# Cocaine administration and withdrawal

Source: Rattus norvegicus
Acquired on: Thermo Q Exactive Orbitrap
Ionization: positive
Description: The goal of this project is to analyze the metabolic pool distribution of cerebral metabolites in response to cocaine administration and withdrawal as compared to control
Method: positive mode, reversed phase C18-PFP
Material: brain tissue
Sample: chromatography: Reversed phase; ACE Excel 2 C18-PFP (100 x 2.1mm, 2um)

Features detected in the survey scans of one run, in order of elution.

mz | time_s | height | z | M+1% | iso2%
605.8 | 211 | 6.1e4 | - | - | -
611.8 | 211 | 5.7e4 | - | - | -
296.9 | 211 | 5.7e4 | - | - | -
593.0 | 211 | 4.8e4 | - | - | -
609.9 | 211 | 4.5e4 | - | - | -
426.2 | 211 | 4.3e4 | - | - | -
298.0 | 211 | 4.2e4 | - | - | -
724.8 | 211 | 3.8e4 | - | - | -
219.1 | 211 | 3.6e4 | - | - | -
695.0 | 211 | 3.4e4 | - | - | -
468.0 | 211 | 3.3e4 | - | - | -
849.7 | 211 | 8.0e4 | - | - | -
444.9 | 211 | 5.1e4 | - | - | -
289.1 | 211 | 4.8e4 | - | - | -
215.1 | 211 | 4.2e4 | - | - | -
578.2 | 211 | 3.9e4 | - | - | -
329.8 | 211 | 3.5e4 | - | - | -
319.3 | 211 | 3.3e4 | - | - | -
99.2 | 211 | 3.3e4 | - | - | -
117.2 | 212 | 4.0e4 | - | - | -
260.1 | 212 | 6.1e4 | - | - | -
711.0 | 212 | 6.0e4 | - | - | -
924.5 | 212 | 4.2e4 | 1 | 32 | -
720.4 | 212 | 3.5e4 | 1 | 71 | -
350.1 | 212 | 3.2e4 | - | - | -
719.1 | 212 | 1.2e5 | - | - | -
218.0 | 212 | 8.6e4 | - | - | -
834.2 | 212 | 7.8e4 | - | - | -
214.0 | 212 | 7.8e4 | - | - | -
328.1 | 212 | 2.8e4 | - | - | -
942.7 | 212 | 2.7e4 | - | - | -
696.3 | 213 | 1.0e5 | 1 | 30 | 18
348.8 | 213 | 6.7e4 | - | - | -
710.3 | 213 | 4.5e4 | - | - | -
340.3 | 213 | 3.7e4 | - | - | -
210.0 | 213 | 3.6e4 | - | - | -
801.9 | 213 | 3.0e4 | 1 | 51 | -
888.2 | 213 | 3.9e4 | - | - | -
719.6 | 213 | 3.8e4 | - | - | -
366.2 | 213 | 3.7e4 | - | - | -
